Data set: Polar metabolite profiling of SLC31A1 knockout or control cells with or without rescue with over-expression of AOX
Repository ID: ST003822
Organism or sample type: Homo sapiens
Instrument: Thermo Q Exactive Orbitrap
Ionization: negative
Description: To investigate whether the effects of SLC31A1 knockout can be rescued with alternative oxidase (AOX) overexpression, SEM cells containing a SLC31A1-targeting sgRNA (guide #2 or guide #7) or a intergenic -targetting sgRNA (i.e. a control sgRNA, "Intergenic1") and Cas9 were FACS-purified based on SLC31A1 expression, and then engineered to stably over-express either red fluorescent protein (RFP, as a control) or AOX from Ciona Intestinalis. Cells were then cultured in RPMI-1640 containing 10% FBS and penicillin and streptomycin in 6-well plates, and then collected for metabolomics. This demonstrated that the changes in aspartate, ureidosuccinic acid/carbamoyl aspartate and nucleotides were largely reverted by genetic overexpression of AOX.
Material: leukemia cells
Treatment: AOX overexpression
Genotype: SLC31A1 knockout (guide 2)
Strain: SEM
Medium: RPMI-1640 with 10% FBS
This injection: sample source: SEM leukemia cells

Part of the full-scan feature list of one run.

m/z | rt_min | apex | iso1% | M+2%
696.775 | 17.94 | 3.9e5 | - | -
633.798 | 17.94 | 3.7e5 | - | -
505.848 | 17.94 | 3.4e5 | - | -
481.887 | 17.94 | 3.4e5 | - | -
243.979 | 17.94 | 3.4e5 | - | -
335.398 | 17.94 | 3.3e5 | - | -
845.230 | 17.94 | 2.8e5 | 108 | -
878.215 | 17.94 | 2.4e5 | - | -
449.862 | 17.94 | 2.1e5 | - | -
571.822 | 17.94 | 2.0e5 | - | -
454.352 | 17.94 | 1.9e5 | - | -
931.197 | 17.94 | 1.8e5 | - | -
458.827 | 17.94 | 1.8e5 | - | -
383.889 | 17.94 | 1.6e5 | - | -
718.272 | 17.94 | 1.6e5 | - | -
73.978 | 17.94 | 1.5e5 | - | -
574.821 | 17.94 | 1.5e5 | - | -
82.086 | 17.94 | 1.3e5 | - | -
100.219 | 17.94 | 1.2e5 | - | -
587.853 | 17.94 | 1.2e5 | - | -
823.745 | 17.94 | 1.1e5 | - | -
335.931 | 17.94 | 1.0e5 | - | -
87.974 | 17.94 | 9.2e4 | - | -
378.911 | 17.94 | 9.0e4 | - | -
296.908 | 17.96 | 8.1e5 | - | -
666.283 | 17.96 | 5.3e5 | 77 | -
614.805 | 17.96 | 4.7e5 | - | -
580.314 | 17.96 | 2.1e5 | 79 | -
228.909 | 17.96 | 1.8e5 | - | -
294.876 | 17.96 | 1.6e5 | - | -
586.819 | 17.96 | 9.2e4 | - | -
864.725 | 17.97 | 8.0e5 | 26 | -
950.693 | 17.97 | 6.9e5 | - | -
754.088 | 17.97 | 6.1e5 | - | -
147.963 | 17.97 | 5.6e5 | - | -
860.053 | 17.97 | 5.5e5 | - | -
99.006 | 17.97 | 3.6e5 | - | -
620.815 | 17.97 | 3.3e5 | - | -
692.786 | 17.97 | 2.8e5 | - | -
673.800 | 17.97 | 2.6e5 | - | -
898.211 | 17.97 | 2.4e5 | - | -
225.969 | 17.97 | 2.4e5 | - | -
726.781 | 17.97 | 2.0e5 | - | -
227.021 | 17.97 | 1.9e5 | - | -
489.854 | 17.97 | 1.8e5 | - | -
116.962 | 17.97 | 1.8e5 | - | -
211.953 | 17.97 | 1.7e5 | - | -
266.929 | 17.97 | 1.4e5 | - | -
645.293 | 17.97 | 1.4e5 | - | -
498.819 | 17.97 | 1.3e5 | - | -
286.974 | 17.97 | 1.1e5 | - | -
401.370 | 17.99 | 1.6e6 | - | -
844.729 | 17.99 | 1.5e6 | - | -
908.712 | 17.99 | 1.2e6 | 10 | -
164.964 | 17.99 | 1.0e6 | - | -
336.901 | 17.99 | 9.8e5 | - | -
802.743 | 17.99 | 9.4e5 | - | -
838.063 | 17.99 | 7.2e5 | - | -
163.994 | 17.99 | 6.7e5 | - | -
789.409 | 17.99 | 6.1e5 | - | -
732.095 | 17.99 | 5.9e5 | - | -
560.318 | 17.99 | 5.0e5 | - | -
873.384 | 17.99 | 4.9e5 | - | -
825.231 | 17.99 | 4.6e5 | - | -
295.406 | 17.99 | 4.3e5 | - | -
334.876 | 17.99 | 3.7e5 | - | -
124.972 | 17.99 | 3.5e5 | - | -
548.829 | 17.99 | 3.2e5 | - | -
163.015 | 17.99 | 2.8e5 | - | -
165.973 | 17.99 | 2.3e5 | - | -
779.765 | 17.99 | 2.2e5 | - | -
103.413 | 17.99 | 2.0e5 | - | -
840.763 | 17.99 | 1.5e5 | - | -
661.451 | 17.99 | 1.5e5 | - | -
82.087 | 17.99 | 1.3e5 | - | -
874.052 | 17.99 | 1.3e5 | - | -
76.200 | 17.99 | 1.2e5 | - | -
123.004 | 17.99 | 1.2e5 | - | -
229.966 | 17.99 | 1.2e5 | - | -
401.085 | 17.99 | 1.1e5 | - | -
481.857 | 17.99 | 1.0e5 | - | -
667.286 | 17.99 | 8.9e4 | - | -
335.061 | 17.99 | 8.9e4 | - | -
285.990 | 17.99 | 8.3e4 | - | -
441.864 | 18.01 | 1.1e6 | - | -
633.297 | 18.01 | 5.5e5 | - | -
613.302 | 18.01 | 5.0e5 | - | -
653.798 | 18.01 | 3.6e5 | - | -
648.121 | 18.01 | 1.1e5 | - | -
171.961 | 18.02 | 8.4e5 | - | -
686.281 | 18.02 | 7.0e5 | 51 | -
269.928 | 18.02 | 6.1e5 | - | -
508.836 | 18.02 | 6.1e5 | - | -
162.953 | 18.02 | 5.9e5 | - | -
719.266 | 18.02 | 5.4e5 | - | -
343.897 | 18.02 | 4.7e5 | - | -
767.419 | 18.02 | 4.7e5 | - | -
375.923 | 18.02 | 4.6e5 | - | -
185.976 | 18.02 | 3.9e5 | - | -
420.865 | 18.02 | 2.3e5 | - | -
866.726 | 18.02 | 2.2e5 | - | -
878.716 | 18.02 | 1.9e5 | - | -
70.313 | 18.02 | 1.9e5 | - | -
230.947 | 18.02 | 1.8e5 | - | -
372.894 | 18.02 | 1.6e5 | - | -
360.895 | 18.02 | 1.2e5 | - | -
83.726 | 18.02 | 1.1e5 | - | -
305.920 | 18.02 | 1.0e5 | - | -
350.929 | 18.02 | 9.2e4 | - | -
400.911 | 18.04 | 1.6e5 | - | -
272.922 | 18.04 | 9.1e5 | - | -
162.967 | 18.04 | 6.0e5 | - | -
408.884 | 18.04 | 3.4e5 | - | -
228.841 | 18.04 | 1.8e5 | - | -
454.852 | 18.04 | 1.5e5 | - | -
944.028 | 18.04 | 1.5e5 | - | -
100.002 | 18.04 | 1.2e5 | - | -
334.736 | 18.04 | 1.1e5 | - | -
268.974 | 18.04 | 9.8e4 | - | -
466.858 | 18.04 | 7.7e4 | - | -
228.956 | 18.06 | 1.7e5 | - | -
134.973 | 18.07 | 4.1e5 | - | -
237.932 | 18.07 | 3.5e5 | - | -
895.374 | 18.07 | 3.3e5 | - | -
162.905 | 18.07 | 2.4e5 | - | -
188.930 | 18.07 | 2.3e5 | - | -
168.962 | 18.07 | 2.3e5 | - | -
377.910 | 18.07 | 1.8e5 | - | -
103.413 | 18.07 | 1.5e5 | - | -
310.954 | 18.07 | 1.2e5 | - | -
349.390 | 18.07 | 1.1e5 | - | -
76.200 | 18.07 | 1.1e5 | - | -
351.962 | 18.07 | 8.2e4 | - | -
354.861 | 18.07 | 7.6e4 | - | -
162.968 | 18.09 | 4.9e5 | - | -
127.004 | 18.09 | 2.9e5 | - | -
311.939 | 18.09 | 1.3e5 | - | -
220.919 | 18.09 | 1.1e5 | - | -
297.915 | 18.09 | 1.0e5 | - | -
555.825 | 18.09 | 8.6e4 | - | -
182.005 | 18.11 | 1.1e5 | - | -
199.171 | 18.11 | 9.9e4 | - | -
123.004 | 18.11 | 9.7e4 | - | -
412.886 | 18.11 | 8.4e4 | - | -
306.922 | 18.14 | 1.4e5 | - | -
139.023 | 18.14 | 1.1e5 | - | -
98.025 | 18.14 | 1.1e5 | - | -
246.930 | 18.14 | 1.1e5 | - | -
103.028 | 18.14 | 7.9e4 | - | -
101.989 | 18.16 | 1.4e5 | - | -
315.902 | 18.16 | 7.9e4 | - | -
878.711 | 18.19 | 1.3e5 | - | -
767.752 | 18.19 | 1.1e5 | - | -
116.963 | 18.19 | 1.1e5 | - | -
84.991 | 18.19 | 8.7e4 | - | -
227.202 | 18.19 | 7.5e4 | - | -
322.888 | 18.19 | 7.5e4 | - | -
163.016 | 18.21 | 1.7e5 | - | -
228.917 | 18.21 | 1.3e5 | - | -
640.783 | 18.24 | 2.5e5 | 29 | -
746.747 | 18.24 | 2.4e5 | - | -
799.731 | 18.24 | 2.4e5 | - | -
794.734 | 18.24 | 1.1e5 | - | -
885.700 | 18.24 | 1.1e5 | - | -
830.054 | 18.24 | 1.0e5 | - | -
938.681 | 18.24 | 9.6e4 | - | -
180.958 | 18.24 | 8.3e4 | - | -
673.770 | 18.26 | 2.8e5 | - | -
567.802 | 18.26 | 1.6e5 | - | -
408.856 | 18.26 | 9.3e5 | 10 | -
355.873 | 18.26 | 8.5e5 | 11 | -
375.869 | 18.26 | 7.5e5 | - | -
628.774 | 18.26 | 6.5e5 | 12 | 8
726.752 | 18.26 | 3.4e5 | - | -
693.766 | 18.26 | 2.7e5 | 20 | -
946.672 | 18.26 | 2.6e5 | - | -
779.735 | 18.26 | 2.5e5 | - | -
668.766 | 18.26 | 1.8e5 | - | -
587.799 | 18.26 | 1.6e5 | - | -
832.715 | 18.26 | 1.5e5 | - | -
461.838 | 18.26 | 1.3e5 | - | -
905.696 | 18.26 | 1.2e5 | - | -
409.358 | 18.26 | 9.7e4 | - | -
112.988 | 18.26 | 9.3e4 | - | -
807.718 | 18.26 | 8.4e4 | - | -
620.786 | 18.29 | 2.9e5 | 18 | -
121.030 | 18.29 | 2.9e5 | - | -
356.375 | 18.29 | 9.4e4 | - | -
522.806 | 18.31 | 8.7e5 | 6 | 8
562.801 | 18.31 | 5.5e5 | 12 | 11
840.707 | 18.31 | 5.3e5 | - | -
734.739 | 18.31 | 3.8e5 | - | -
681.757 | 18.31 | 2.2e5 | 28 | -
648.770 | 18.31 | 1.6e5 | 30 | -
701.753 | 18.31 | 1.6e5 | - | -
754.736 | 18.31 | 1.6e5 | - | -
575.790 | 18.31 | 1.1e5 | - | -
162.905 | 18.31 | 9.7e4 | - | -
595.786 | 18.33 | 9.1e4 | 50 | -
456.835 | 18.34 | 1.4e6 | 5 | -
363.860 | 18.34 | 3.8e5 | 21 | -
383.857 | 18.34 | 2.8e5 | 15 | -
856.680 | 18.34 | 2.2e5 | - | -
309.894 | 18.34 | 1.6e5 | - | -
742.724 | 18.34 | 1.3e5 | - | -
762.724 | 18.34 | 1.2e5 | - | -
432.874 | 18.34 | 1.1e5 | - | -
98.025 | 18.34 | 1.1e5 | - | -
656.756 | 18.34 | 1.1e5 | 30 | -
415.859 | 18.34 | 1.1e5 | - | -
962.646 | 18.34 | 1.1e5 | - | -
795.709 | 18.34 | 1.0e5 | - | -
583.777 | 18.34 | 8.7e4 | 17 | -
636.760 | 18.36 | 1.1e5 | 26 | -
325.925 | 18.36 | 1.1e5 | - | -
498.845 | 18.36 | 8.7e4 | - | -
469.824 | 18.36 | 8.5e4 | - | -
138.020 | 18.36 | 1.2e6 | - | -
284.899 | 18.36 | 4.2e5 | - | -
127.004 | 18.36 | 3.5e5 | - | -
578.774 | 18.36 | 2.8e5 | 8 | 19
750.715 | 18.36 | 2.6e5 | - | -
285.933 | 18.36 | 2.3e5 | - | -
326.909 | 18.36 | 2.0e5 | - | -
269.901 | 18.36 | 1.9e5 | - | -
392.881 | 18.36 | 1.9e5 | - | -
391.842 | 18.36 | 1.3e5 | - | -
689.744 | 18.36 | 1.1e5 | - | -
709.740 | 18.36 | 1.1e5 | - | -
725.714 | 18.36 | 9.7e4 | - | -
684.742 | 18.36 | 9.4e4 | - | -
516.798 | 18.36 | 9.4e4 | - | -
206.929 | 18.36 | 7.5e4 | - | -
664.743 | 18.38 | 8.6e4 | 47 | -
644.747 | 18.39 | 3.4e5 | 15 | 15
219.961 | 18.39 | 1.3e5 | - | -
978.618 | 18.39 | 1.1e5 | - | -
603.772 | 18.39 | 8.9e4 | - | -
705.717 | 18.39 | 8.2e4 | - | -
717.726 | 18.39 | 7.6e4 | - | -
538.780 | 18.41 | 5.4e5 | 7 | 16
660.721 | 18.41 | 2.3e5 | - | -
366.845 | 18.41 | 1.6e6 | 5 | -
432.816 | 18.41 | 1.6e6 | 7 | 13
472.809 | 18.41 | 8.5e5 | - | -
206.912 | 18.41 | 6.1e5 | - | -
424.829 | 18.41 | 3.5e5 | 17 | -
286.916 | 18.41 | 3.4e5 | - | -
554.756 | 18.41 | 3.3e5 | - | -
371.847 | 18.41 | 2.1e5 | 18 | -
766.689 | 18.41 | 1.9e5 | - | -
872.654 | 18.41 | 1.7e5 | - | -
474.807 | 18.41 | 1.2e5 | - | -
206.917 | 18.41 | 1.1e5 | - | -
272.901 | 18.41 | 9.3e4 | - | -
156.952 | 18.41 | 9.1e4 | - | -
477.812 | 18.41 | 8.5e4 | - | -
293.899 | 18.41 | 8.0e4 | - | -
399.831 | 18.41 | 7.7e4 | - | -
652.734 | 18.41 | 7.7e4 | - | -
325.868 | 18.43 | 8.3e4 | - | -
139.976 | 18.44 | 1.3e6 | - | -
161.958 | 18.44 | 4.1e5 | - | -
220.945 | 18.44 | 2.9e5 | - | -
184.930 | 18.44 | 2.1e5 | - | -
485.798 | 18.44 | 1.1e5 | - | -
611.762 | 18.44 | 9.7e4 | - | -
556.754 | 18.44 | 8.0e4 | - | -
493.785 | 18.44 | 7.8e4 | 50 | -
448.790 | 18.46 | 7.6e5 | - | -
382.819 | 18.46 | 7.6e5 | - | -
488.782 | 18.46 | 4.1e5 | 7 | 26
205.917 | 18.46 | 2.4e5 | - | -
368.843 | 18.46 | 2.1e5 | - | -
570.730 | 18.46 | 2.1e5 | - | -
594.748 | 18.46 | 1.8e5 | - | -
342.883 | 18.46 | 1.4e5 | - | -
302.891 | 18.46 | 1.4e5 | - | -
888.627 | 18.46 | 1.3e5 | - | -
285.875 | 18.46 | 1.0e5 | - | -
261.883 | 18.46 | 1.0e5 | - | -
379.834 | 18.48 | 9.1e4 | - | -
200.942 | 18.49 | 1.6e5 | - | -
304.870 | 18.49 | 1.5e5 | - | -
440.803 | 18.49 | 1.3e5 | - | -
782.662 | 18.49 | 1.3e5 | - | -
203.929 | 18.49 | 1.0e5 | - | -
676.697 | 18.51 | 1.5e5 | 27 | 28
450.788 | 18.51 | 1.6e5 | - | -
384.817 | 18.51 | 1.6e5 | - | -
288.896 | 18.51 | 1.4e5 | - | -
466.762 | 18.51 | 1.1e5 | - | -
904.600 | 18.51 | 9.6e4 | - | -
692.671 | 18.51 | 7.8e4 | 43 | -
504.756 | 18.53 | 2.3e5 | - | -
139.976 | 18.54 | 1.5e6 | - | -
276.854 | 18.54 | 1.0e6 | - | -
236.861 | 18.54 | 9.1e5 | 2 | 24
198.905 | 18.54 | 5.6e5 | - | -
194.908 | 18.54 | 4.9e5 | - | -
262.878 | 18.54 | 4.8e5 | - | -
91.022 | 18.54 | 4.0e5 | - | -
398.793 | 18.54 | 2.7e5 | - | -
358.800 | 18.54 | 2.5e5 | - | -
278.852 | 18.54 | 1.9e5 | - | -
97.984 | 18.54 | 1.4e5 | - | -
610.724 | 18.54 | 1.3e5 | - | -
586.703 | 18.54 | 1.0e5 | - | -
532.772 | 18.54 | 8.0e4 | - | -
572.728 | 18.54 | 7.9e4 | - | -
342.826 | 18.56 | 1.0e6 | 5 | 20
292.828 | 18.56 | 8.9e4 | - | -
72.970 | 18.56 | 1.1e6 | - | -
119.002 | 18.56 | 2.3e5 | - | -
180.952 | 18.56 | 1.9e5 | - | -
798.636 | 18.56 | 1.0e5 | - | -
200.904 | 18.56 | 8.5e4 | - | -
360.798 | 18.56 | 8.2e4 | - | -
400.791 | 18.58 | 7.7e4 | - | -
464.764 | 18.59 | 3.4e5 | - | -
480.738 | 18.61 | 9.8e4 | - | -
160.950 | 18.61 | 1.3e6 | - | -
154.916 | 18.61 | 3.9e5 | - | -
141.974 | 18.61 | 1.1e5 | - | -
74.968 | 18.61 | 1.0e5 | - | -
162.948 | 18.61 | 9.7e4 | - | -
320.844 | 18.61 | 9.2e4 | - | -
145.014 | 18.77 | 4.2e5 | 6 | -
99.009 | 18.79 | 3.7e5 | - | -
127.004 | 18.79 | 2.6e5 | - | -
112.988 | 18.79 | 9.4e4 | - | -
383.857 | 18.84 | 1.1e5 | - | -
872.654 | 18.84 | 1.1e5 | - | -
750.715 | 18.92 | 1.2e5 | 34 | -
636.761 | 18.92 | 7.6e4 | - | -
689.745 | 18.95 | 8.7e4 | - | -
856.681 | 18.97 | 1.1e5 | - | -
347.886 | 18.99 | 8.0e4 | - | -
400.869 | 19.03 | 4.2e5 | 5 | -
440.861 | 19.03 | 1.7e5 | - | -
355.873 | 19.03 | 1.4e5 | - | -
840.707 | 19.03 | 8.1e4 | - | -
734.738 | 19.03 | 7.6e4 | - | -
375.869 | 19.05 | 1.2e5 | - | -
506.832 | 19.05 | 9.6e4 | - | -
628.774 | 19.05 | 1.7e5 | - | -
562.801 | 19.08 | 1.1e5 | - | -
408.856 | 19.10 | 1.6e5 | - | -
80.965 | 19.13 | 5.2e5 | - | -
112.988 | 19.29 | 8.2e4 | - | -
112.988 | 19.39 | 7.8e4 | - | -
89.024 | 19.55 | 4.0e5 | - | -
99.009 | 19.55 | 3.3e5 | - | -
342.826 | 19.57 | 7.6e4 | - | -
127.004 | 19.68 | 2.5e5 | 5 | -
80.965 | 19.70 | 4.5e5 | - | -
89.024 | 19.70 | 4.3e5 | - | -
91.022 | 19.76 | 3.4e5 | - | -
99.009 | 19.76 | 3.1e5 | - | -
121.030 | 19.83 | 2.5e5 | - | -
91.022 | 19.89 | 3.5e5 | - | -
80.965 | 19.94 | 4.5e5 | - | -
99.009 | 19.94 | 3.1e5 | - | -
